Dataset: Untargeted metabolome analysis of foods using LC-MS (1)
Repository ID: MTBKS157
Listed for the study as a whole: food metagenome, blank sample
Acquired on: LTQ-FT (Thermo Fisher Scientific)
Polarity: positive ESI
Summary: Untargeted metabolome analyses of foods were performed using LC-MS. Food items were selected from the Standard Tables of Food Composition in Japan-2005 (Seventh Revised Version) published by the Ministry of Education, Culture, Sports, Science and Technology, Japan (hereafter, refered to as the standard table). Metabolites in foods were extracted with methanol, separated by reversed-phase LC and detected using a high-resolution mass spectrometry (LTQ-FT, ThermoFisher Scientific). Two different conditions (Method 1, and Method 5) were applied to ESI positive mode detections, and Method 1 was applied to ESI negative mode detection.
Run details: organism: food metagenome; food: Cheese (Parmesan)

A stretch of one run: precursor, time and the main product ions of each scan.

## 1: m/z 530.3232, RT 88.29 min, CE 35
1. [155.030, 12]
2. [191.161, 18]
3. [297.243, 12]
4. [342.308, 17]
5. [344.259, 11]
6. [370.305, 27]
7. [388.785, 65]
8. [389.451, 552]
9. [469.379, 217]
10. [470.657, 23]
11. [487.249, 14]
12. [512.265, 999]
13. [513.141, 46]

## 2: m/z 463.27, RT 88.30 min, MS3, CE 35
1. [155.025, 19]
2. [156.130, 50]
3. [165.156, 13]
4. [174.252, 14]
5. [265.401, 97]
6. [266.204, 145]
7. [273.392, 13]
8. [307.145, 19]
9. [308.596, 47]
10. [309.407, 68]
11. [340.379, 62]
12. [419.389, 270]
13. [420.284, 999]
14. [445.589, 19]

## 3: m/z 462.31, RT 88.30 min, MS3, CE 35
1. [155.053, 42]
2. [180.045, 14]
3. [194.429, 39]
4. [265.159, 177]
5. [278.424, 26]
6. [308.565, 54]
7. [324.829, 12]
8. [335.389, 88]
9. [339.228, 35]
10. [365.637, 36]
11. [419.226, 999]
12. [444.415, 45]

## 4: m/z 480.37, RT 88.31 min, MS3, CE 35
1. [265.410, 25]
2. [308.120, 16]
3. [339.455, 701]
4. [419.103, 52]
5. [462.301, 999]

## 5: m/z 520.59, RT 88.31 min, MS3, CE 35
1. [247.333, 63]
2. [252.204, 78]
3. [256.493, 11]
4. [264.416, 999]
5. [280.697, 51]
6. [282.317, 65]
7. [484.734, 32]
8. [502.603, 273]

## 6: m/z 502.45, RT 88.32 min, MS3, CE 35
1. [153.094, 22]
2. [264.273, 158]
3. [289.483, 23]
4. [307.483, 21]
5. [319.627, 19]
6. [443.263, 999]
7. [444.353, 228]

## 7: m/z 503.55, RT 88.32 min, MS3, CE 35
1. [163.053, 86]
2. [180.779, 13]
3. [191.223, 15]
4. [263.791, 36]
5. [265.492, 148]
6. [307.696, 15]
7. [320.087, 31]
8. [354.072, 11]
9. [355.426, 18]
10. [443.693, 205]
11. [444.428, 999]

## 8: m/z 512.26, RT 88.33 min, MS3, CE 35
1. [173.098, 90]
2. [184.858, 27]
3. [216.968, 44]
4. [219.159, 30]
5. [259.584, 60]
6. [283.264, 53]
7. [314.181, 20]
8. [315.166, 302]
9. [323.337, 39]
10. [358.747, 110]
11. [371.445, 29]
12. [400.549, 54]
13. [469.206, 999]
14. [469.872, 28]

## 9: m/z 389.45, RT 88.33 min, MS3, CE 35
1. [122.871, 212]
2. [161.191, 564]
3. [222.963, 169]
4. [315.135, 999]

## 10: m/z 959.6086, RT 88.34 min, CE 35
1. [462.347, 142]
2. [480.340, 999]
3. [612.754, 13]
4. [760.650, 25]
5. [771.384, 11]
6. [940.936, 19]

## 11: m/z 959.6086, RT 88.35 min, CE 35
1. [339.404, 211]
2. [462.061, 83]
3. [462.692, 17]
4. [480.246, 999]
5. [481.304, 843]
6. [668.196, 39]
7. [941.819, 50]

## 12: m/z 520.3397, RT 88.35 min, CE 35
1. [183.994, 231]
2. [185.122, 39]
3. [264.264, 153]
4. [502.417, 732]
5. [503.435, 999]
